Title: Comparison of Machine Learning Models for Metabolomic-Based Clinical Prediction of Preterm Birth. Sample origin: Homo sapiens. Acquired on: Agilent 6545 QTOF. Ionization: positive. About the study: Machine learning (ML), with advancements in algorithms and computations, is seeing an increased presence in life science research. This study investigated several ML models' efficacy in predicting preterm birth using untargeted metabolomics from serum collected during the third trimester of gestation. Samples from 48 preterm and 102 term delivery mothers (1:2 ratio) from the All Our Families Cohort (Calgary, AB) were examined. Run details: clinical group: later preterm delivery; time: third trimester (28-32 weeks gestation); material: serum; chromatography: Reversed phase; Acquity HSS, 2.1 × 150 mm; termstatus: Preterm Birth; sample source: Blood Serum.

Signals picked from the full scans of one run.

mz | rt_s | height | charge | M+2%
238.013 | 68 | 2.4e3 | - | -
131.929 | 68 | 2.2e3 | - | -
112.028 | 69 | 5.5e4 | - | -
112.530 | 69 | 2.7e3 | - | -
103.023 | 70 | 2.3e3 | - | -
86.517 | 70 | 2.3e3 | - | -
269.054 | 71 | 3.8e3 | 1 | -
192.979 | 72 | 2.6e3 | - | -
177.007 | 72 | 1.2e4 | 1 | -
140.068 | 72 | 5.4e3 | - | -
89.507 | 72 | 2.8e3 | - | -
66.004 | 72 | 1.9e3 | - | -
160.133 | 72 | 8.2e3 | 1 | -
189.074 | 73 | 2.8e5 | 1 | 1
118.086 | 73 | 2.3e5 | 1 | -
72.081 | 73 | 2.4e4 | 1 | -
214.141 | 73 | 2.9e3 | - | -
186.087 | 74 | 3.0e3 | - | -
192.160 | 74 | 2.0e5 | 1 | -
280.138 | 74 | 1.9e4 | 1 | 2
130.086 | 74 | 1.1e4 | 1 | -
174.149 | 74 | 8.9e3 | 1 | -
208.154 | 74 | 3.6e3 | 1 | -
199.118 | 74 | 1.9e3 | - | -
202.181 | 74 | 4.4e5 | 1 | -
158.154 | 74 | 2.3e5 | 1 | -
182.082 | 74 | 1.7e5 | 1 | -
121.051 | 74 | 1.3e5 | 1 | -
150.058 | 74 | 6.8e4 | 1 | 3
169.035 | 74 | 6.1e4 | 1 | 1
136.075 | 74 | 3.4e4 | 1 | -
165.054 | 74 | 2.1e4 | 1 | -
137.045 | 74 | 1.7e4 | 1 | 3
130.050 | 74 | 1.6e4 | 1 | -
133.031 | 74 | 1.3e4 | 1 | 4
123.044 | 74 | 1.0e4 | 1 | -
262.128 | 74 | 8.4e3 | 1 | -
119.049 | 74 | 5.2e3 | 1 | -
147.043 | 74 | 4.2e3 | 1 | -
91.054 | 74 | 3.8e3 | - | -
216.159 | 74 | 3.3e3 | - | -
113.107 | 74 | 3.0e3 | - | -
95.049 | 74 | 3.0e3 | - | -
174.113 | 74 | 2.7e3 | 1 | -
218.102 | 74 | 2.5e3 | - | -
186.149 | 74 | 2.1e3 | - | -
344.132 | 74 | 2.0e3 | 1 | -
102.091 | 74 | 2.0e3 | - | -
186.112 | 74 | 2.0e3 | - | -
143.117 | 74 | 2.0e3 | - | -
104.053 | 74 | 1.9e3 | - | -
294.154 | 75 | 3.4e4 | 1 | 1
229.154 | 75 | 2.7e4 | 1 | -
276.143 | 75 | 1.1e4 | 1 | -
173.091 | 75 | 1.1e4 | - | -
156.138 | 75 | 8.1e3 | 1 | -
102.127 | 75 | 7.0e3 | 1 | -
291.104 | 75 | 6.3e3 | 1 | -
276.216 | 75 | 5.1e3 | 1 | -
215.016 | 75 | 4.9e3 | 1 | -
220.118 | 75 | 4.2e3 | 1 | -
188.127 | 75 | 2.8e3 | - | -
316.136 | 75 | 2.7e3 | 1 | -
174.118 | 75 | 2.3e3 | - | -
190.107 | 75 | 2.3e3 | - | -
263.109 | 75 | 4.2e3 | 1 | -
198.074 | 75 | 4.0e3 | 1 | -
187.057 | 76 | 6.1e3 | 1 | -
261.094 | 76 | 2.5e3 | - | -
241.154 | 76 | 1.9e3 | - | -
171.063 | 76 | 7.6e4 | - | -
245.099 | 76 | 1.7e4 | 1 | 2
173.078 | 76 | 9.8e3 | 1 | -
129.052 | 76 | 4.7e3 | - | -
221.033 | 76 | 3.1e3 | - | -
135.003 | 77 | 7.7e3 | 1 | -
159.028 | 77 | 2.6e3 | - | -
172.066 | 77 | 2.6e3 | - | -
212.089 | 77 | 2.7e3 | - | -
231.084 | 78 | 2.6e3 | 1 | -
157.047 | 79 | 2.3e3 | - | -
132.102 | 80 | 6.6e5 | 1 | -
86.096 | 80 | 6.4e4 | 1 | -
158.963 | 87 | 6.6e3 | - | -
141.958 | 89 | 5.8e3 | - | -
113.963 | 90 | 4.7e3 | - | -
177.007 | 91 | 1.0e4 | - | -
108.041 | 91 | 6.4e3 | 1 | -
128.070 | 92 | 2.3e3 | - | -
155.082 | 93 | 7.0e3 | 1 | -
86.517 | 94 | 2.2e3 | - | -
203.008 | 96 | 3.2e4 | 1 | -
245.099 | 98 | 7.4e3 | 1 | -
185.079 | 98 | 3.1e3 | - | -
215.053 | 99 | 6.2e3 | 1 | -
172.096 | 100 | 1.9e3 | - | -
171.063 | 100 | 4.6e3 | - | -
212.089 | 100 | 2.0e3 | - | -
116.070 | 101 | 2.0e3 | - | -
203.139 | 101 | 2.7e3 | - | -
213.073 | 102 | 2.6e3 | - | -
174.082 | 104 | 4.1e3 | 1 | -
157.083 | 104 | 2.8e3 | - | -
173.079 | 105 | 1.0e5 | - | -
235.048 | 106 | 1.9e3 | - | -
149.019 | 106 | 8.8e3 | 1 | -
154.047 | 107 | 1.3e4 | 1 | -
235.034 | 111 | 3.2e3 | - | -
185.079 | 115 | 3.3e4 | 1 | -
212.089 | 116 | 9.3e3 | 1 | -
147.002 | 116 | 1.9e3 | - | -
169.048 | 117 | 3.5e4 | 1 | -
191.029 | 117 | 6.7e3 | 1 | -
140.068 | 117 | 2.2e4 | 1 | -
245.099 | 118 | 1.3e4 | 1 | -
167.031 | 118 | 6.0e3 | 1 | -
100.112 | 122 | 4.6e3 | - | -
198.074 | 125 | 3.9e3 | 1 | -
189.102 | 128 | 2.2e4 | 1 | -
231.084 | 129 | 2.6e3 | - | -
89.507 | 130 | 6.1e3 | - | -
161.019 | 133 | 3.3e3 | - | -
143.068 | 137 | 2.1e3 | - | -
245.099 | 139 | 2.1e4 | - | -
186.112 | 139 | 1.3e4 | 1 | -
138.091 | 144 | 6.7e3 | 1 | -
157.083 | 146 | 4.2e3 | 1 | -
209.092 | 146 | 2.7e3 | 1 | -
194.079 | 147 | 1.8e4 | 1 | -
187.094 | 147 | 7.0e3 | 1 | -
234.133 | 147 | 2.2e3 | - | -
305.147 | 150 | 3.9e3 | - | -
323.157 | 151 | 2.3e3 | 1 | -
107.049 | 151 | 3.0e3 | 1 | -
149.059 | 151 | 2.9e3 | - | -
166.087 | 151 | 7.7e5 | 1 | -
120.081 | 151 | 4.2e5 | 1 | -
131.049 | 151 | 3.5e3 | - | -
188.068 | 151 | 2.0e3 | 1 | -
103.054 | 152 | 3.6e4 | 1 | -
227.089 | 156 | 2.0e3 | - | -
100.076 | 158 | 4.8e4 | 1 | -
122.058 | 158 | 2.7e4 | 1 | -
213.073 | 159 | 1.3e4 | 1 | -
154.084 | 161 | 8.9e4 | 1 | -
132.102 | 161 | 1.1e4 | - | -
192.063 | 163 | 3.7e3 | 1 | -
183.063 | 166 | 2.6e4 | 1 | -
205.044 | 166 | 2.0e3 | - | -
168.063 | 169 | 2.3e3 | - | -
201.110 | 170 | 5.7e4 | 1 | 1
202.144 | 170 | 3.2e3 | 1 | -
132.004 | 171 | 3.4e3 | - | -
201.073 | 172 | 1.1e4 | 1 | -
154.084 | 172 | 1.0e4 | - | -
100.076 | 173 | 2.7e3 | - | -
184.169 | 176 | 7.4e3 | 1 | -
217.105 | 177 | 2.1e5 | 1 | 1
195.123 | 177 | 2.6e3 | - | -
157.084 | 177 | 6.0e4 | 1 | -
239.139 | 178 | 5.0e3 | 1 | -
138.053 | 178 | 2.5e3 | - | -
228.120 | 179 | 2.0e3 | - | -
187.094 | 180 | 5.4e3 | 1 | -
171.063 | 180 | 2.7e3 | - | -
185.042 | 181 | 3.1e3 | - | -
232.154 | 182 | 2.6e3 | 1 | -
168.063 | 184 | 3.8e3 | - | -
268.115 | 184 | 2.1e3 | 1 | -
170.118 | 184 | 4.1e3 | 1 | -
171.099 | 184 | 2.6e3 | - | -
229.068 | 184 | 2.1e3 | - | -
181.072 | 185 | 5.0e3 | - | -
301.125 | 185 | 8.9e3 | 1 | -
166.085 | 185 | 2.3e3 | - | -
197.078 | 187 | 8.4e3 | 1 | -
201.110 | 187 | 1.7e5 | 1 | 1
231.170 | 188 | 5.6e3 | 1 | -
157.084 | 189 | 1.0e5 | 1 | 1
219.053 | 189 | 2.1e3 | - | -
125.986 | 190 | 4.5e3 | - | -
185.042 | 191 | 6.7e3 | 1 | -
258.206 | 192 | 2.1e3 | 1 | -
302.196 | 192 | 1.4e4 | 1 | -
376.232 | 192 | 4.3e3 | 1 | -
207.110 | 192 | 8.5e3 | 1 | -
223.057 | 193 | 6.5e3 | 1 | -
174.052 | 195 | 1.2e4 | 1 | -
152.070 | 195 | 9.6e3 | 1 | -
239.139 | 195 | 6.2e3 | 1 | -
187.094 | 196 | 3.4e4 | 1 | -
305.147 | 196 | 5.0e3 | 1 | -
140.143 | 196 | 2.2e3 | - | -
169.084 | 196 | 3.7e3 | - | -
229.068 | 197 | 2.2e4 | 1 | -
332.206 | 197 | 3.6e3 | 1 | -
258.170 | 198 | 3.1e3 | 1 | -
243.083 | 200 | 3.2e3 | - | -
207.060 | 201 | 2.7e3 | - | -
127.075 | 201 | 2.2e3 | - | -
185.079 | 202 | 5.1e3 | 1 | -
224.090 | 203 | 3.2e4 | 1 | -
243.183 | 203 | 7.8e3 | 2 | -
485.357 | 203 | 2.2e3 | 1 | -
197.079 | 203 | 2.3e4 | 1 | -
303.141 | 204 | 7.9e3 | 1 | -
249.157 | 204 | 4.0e3 | 1 | -
261.131 | 205 | 3.8e4 | 1 | -
293.147 | 205 | 2.1e3 | 1 | -
135.101 | 205 | 3.0e3 | - | -
157.084 | 206 | 2.7e5 | 1 | -
227.088 | 206 | 3.4e3 | 1 | -
183.063 | 206 | 6.0e3 | 1 | -
181.072 | 206 | 2.7e3 | - | -
263.136 | 207 | 8.5e3 | 1 | -
221.170 | 208 | 5.3e3 | 2 | -
205.098 | 208 | 3.2e5 | 1 | 1
434.225 | 208 | 2.4e4 | 1 | 2
144.081 | 208 | 8.5e3 | 1 | -
118.065 | 208 | 7.6e3 | 1 | -
159.091 | 208 | 6.0e3 | 1 | -
132.080 | 208 | 5.1e3 | 1 | -
227.082 | 208 | 4.1e3 | 1 | -
372.188 | 208 | 2.4e3 | 1 | -
188.071 | 208 | 3.1e5 | 1 | -
416.215 | 208 | 4.5e4 | 1 | -
146.060 | 208 | 9.2e3 | 1 | -
170.060 | 208 | 3.1e3 | 1 | -
209.078 | 209 | 2.2e3 | - | -
229.104 | 209 | 2.0e3 | - | -
223.057 | 210 | 4.4e3 | 1 | -
305.156 | 210 | 7.0e3 | 1 | -
219.110 | 210 | 3.6e3 | 1 | -
183.099 | 210 | 2.9e3 | - | -
231.120 | 212 | 5.2e3 | 1 | -
217.097 | 212 | 5.5e3 | 1 | -
199.157 | 213 | 3.1e3 | 2 | -
144.174 | 214 | 2.1e3 | - | -
169.017 | 214 | 5.4e3 | - | -
175.034 | 215 | 2.0e4 | 1 | -
261.123 | 215 | 3.4e3 | 1 | -
153.052 | 215 | 3.0e3 | - | -
261.143 | 215 | 2.7e3 | 1 | -
305.096 | 215 | 1.9e3 | - | -
227.089 | 215 | 4.6e4 | 1 | -
105.526 | 215 | 3.1e3 | - | -
113.060 | 215 | 2.5e3 | - | -
241.155 | 215 | 2.5e4 | 1 | -
151.032 | 215 | 1.7e4 | 1 | 3
103.089 | 215 | 5.0e3 | - | -
251.175 | 215 | 4.1e3 | 1 | -
300.216 | 216 | 7.7e3 | 1 | -
121.088 | 216 | 4.0e3 | 1 | -
201.109 | 217 | 8.2e3 | 1 | -
154.084 | 217 | 2.0e3 | - | -
181.084 | 217 | 5.8e3 | - | -
239.089 | 217 | 2.2e3 | - | -
183.063 | 218 | 2.8e3 | - | -
199.094 | 218 | 2.7e3 | - | -
114.092 | 220 | 1.0e5 | 1 | -
136.073 | 220 | 4.6e4 | 1 | -
379.193 | 221 | 1.4e4 | 1 | 2
255.170 | 222 | 2.0e3 | - | -
277.152 | 222 | 4.1e4 | 1 | 1
84.959 | 222 | 2.4e3 | - | -
256.190 | 222 | 5.2e3 | 1 | -
287.160 | 223 | 3.7e3 | 2 | -
213.110 | 223 | 5.3e3 | 1 | -
305.156 | 223 | 1.4e4 | 1 | 2
195.099 | 223 | 2.5e3 | - | -
231.120 | 224 | 2.8e3 | - | -
101.530 | 224 | 4.5e3 | - | -
141.091 | 224 | 1.3e4 | 1 | -
123.081 | 224 | 3.2e3 | 1 | -
95.086 | 224 | 2.7e3 | - | -
200.164 | 224 | 1.9e3 | - | -
163.073 | 224 | 1.9e3 | - | -
227.089 | 225 | 1.7e4 | 1 | -
249.157 | 226 | 2.6e4 | 1 | -
374.204 | 226 | 1.3e4 | 1 | -
227.175 | 226 | 2.2e3 | 1 | -
225.110 | 226 | 3.0e3 | 1 | -
261.121 | 227 | 2.3e4 | 1 | -
233.126 | 227 | 2.1e3 | 1 | -
430.230 | 229 | 2.5e3 | 1 | -
453.245 | 229 | 2.5e4 | 2 | -
527.283 | 229 | 1.2e4 | 1 | -
196.041 | 229 | 3.0e3 | - | -
271.115 | 230 | 4.3e3 | 1 | -
179.068 | 230 | 4.5e3 | 1 | -
130.159 | 230 | 1.8e4 | 1 | -
211.094 | 231 | 7.9e3 | 1 | -
239.089 | 231 | 5.0e3 | 1 | -
247.144 | 231 | 3.3e3 | 1 | -
269.126 | 231 | 2.4e3 | 1 | -
246.170 | 231 | 2.0e3 | - | -
275.145 | 231 | 5.1e3 | 1 | -
209.079 | 232 | 1.0e4 | 1 | -
202.180 | 233 | 3.5e4 | 1 | -
212.128 | 234 | 6.6e3 | 1 | -
253.155 | 234 | 3.4e3 | 1 | -
181.084 | 234 | 2.4e3 | - | -
201.110 | 235 | 1.3e4 | 1 | -
171.113 | 236 | 2.4e3 | - | -
316.212 | 236 | 1.2e5 | 1 | 1
246.169 | 236 | 2.9e3 | 1 | -
374.204 | 236 | 1.9e3 | 1 | -
214.007 | 236 | 2.0e3 | - | -
234.111 | 237 | 2.1e5 | 1 | 1
239.125 | 237 | 2.7e3 | 1 | -
349.183 | 237 | 1.2e4 | 1 | 3
122.059 | 237 | 2.6e3 | - | -
277.152 | 238 | 6.5e3 | 1 | -
223.094 | 239 | 2.9e3 | 1 | -
291.168 | 239 | 2.4e3 | 1 | -
261.121 | 239 | 2.0e4 | 1 | -
217.097 | 239 | 7.1e3 | 1 | -
144.081 | 239 | 3.4e3 | 1 | -
195.088 | 240 | 2.2e4 | 1 | -
175.034 | 240 | 2.4e3 | - | -
638.351 | 242 | 8.9e3 | - | -
245.135 | 242 | 4.0e3 | 1 | -
154.123 | 242 | 7.3e3 | 1 | -
275.146 | 243 | 6.7e3 | 1 | -
197.079 | 243 | 3.8e3 | - | -
639.354 | 243 | 2.3e3 | - | -
156.081 | 243 | 5.7e3 | - | -
272.186 | 244 | 8.2e4 | 1 | 1
485.272 | 244 | 7.2e3 | 1 | -
242.175 | 244 | 7.1e3 | 1 | -
195.098 | 244 | 5.4e3 | - | -
182.079 | 245 | 6.1e3 | 1 | -
388.220 | 246 | 2.2e4 | 1 | -
213.110 | 246 | 7.2e4 | 1 | -
209.078 | 246 | 2.7e3 | - | -
299.146 | 246 | 2.8e3 | 1 | -
541.298 | 246 | 1.9e3 | - | -
319.172 | 247 | 3.1e3 | 1 | -
317.206 | 247 | 5.1e3 | 1 | -
171.099 | 247 | 9.9e3 | 1 | -
193.083 | 249 | 2.1e3 | - | -
393.209 | 249 | 1.0e4 | 1 | -
344.194 | 249 | 2.2e3 | 1 | -
245.185 | 250 | 2.3e3 | 1 | -
388.221 | 250 | 8.1e4 | 1 | 1
366.238 | 250 | 2.7e3 | 1 | -
539.269 | 252 | 9.4e3 | 2 | -
215.126 | 253 | 3.6e5 | 1 | -
277.096 | 253 | 6.8e3 | - | -
116.049 | 253 | 3.1e3 | - | -
362.241 | 254 | 1.3e4 | 1 | -
239.125 | 254 | 4.3e3 | 1 | -
603.791 | 255 | 3.6e4 | 2 | -
415.512 | 255 | 3.5e3 | 3 | -
614.781 | 255 | 3.1e3 | 2 | -
402.235 | 255 | 2.0e3 | 1 | -
311.886 | 255 | 1.9e3 | 2 | -
510.759 | 255 | 1.5e4 | 2 | -
749.420 | 255 | 1.3e4 | 1 | 8
767.429 | 255 | 4.1e3 | 1 | -
652.366 | 255 | 2.8e3 | 1 | -
675.817 | 256 | 1.3e4 | 2 | -
632.301 | 256 | 6.7e3 | 2 | -
499.289 | 257 | 4.1e4 | 1 | 2
289.161 | 257 | 6.0e3 | 1 | -
186.149 | 257 | 1.9e3 | - | -
319.172 | 258 | 2.2e4 | 1 | 2
175.034 | 258 | 2.6e3 | - | -
256.190 | 258 | 2.5e3 | 1 | -
234.110 | 259 | 6.5e3 | 1 | -
237.109 | 259 | 6.4e3 | 1 | -
211.094 | 259 | 2.2e3 | - | -
596.341 | 259 | 8.7e3 | 1 | 5
437.235 | 259 | 8.5e3 | 1 | 4
860.488 | 260 | 7.2e3 | 1 | 11
174.068 | 260 | 2.7e3 | 1 | 33
733.331 | 261 | 2.3e4 | 2 | -
489.223 | 261 | 2.8e3 | 3 | -
376.656 | 261 | 2.7e3 | - | -
878.497 | 261 | 2.3e3 | 1 | 12
707.408 | 261 | 4.7e3 | 1 | 9
501.872 | 261 | 3.4e3 | 3 | -
744.320 | 261 | 3.1e3 | 2 | -
247.180 | 261 | 1.2e4 | 1 | -
156.081 | 261 | 6.2e3 | - | -
763.434 | 262 | 2.1e3 | 1 | -
196.095 | 262 | 2.0e3 | - | -
402.235 | 266 | 2.9e3 | - | -
111.117 | 266 | 2.0e3 | - | -
749.381 | 267 | 2.3e3 | 1 | -
971.555 | 267 | 2.2e3 | 1 | 19
275.136 | 267 | 2.3e3 | - | -
68.993 | 268 | 3.7e3 | - | -
455.262 | 268 | 2.0e3 | 1 | -
481.261 | 268 | 5.4e3 | 1 | -
513.303 | 269 | 2.3e3 | - | -
245.136 | 270 | 8.9e3 | 1 | -
363.198 | 270 | 3.3e4 | 1 | 2
358.243 | 270 | 4.1e3 | 1 | -
197.079 | 270 | 1.5e4 | 1 | -
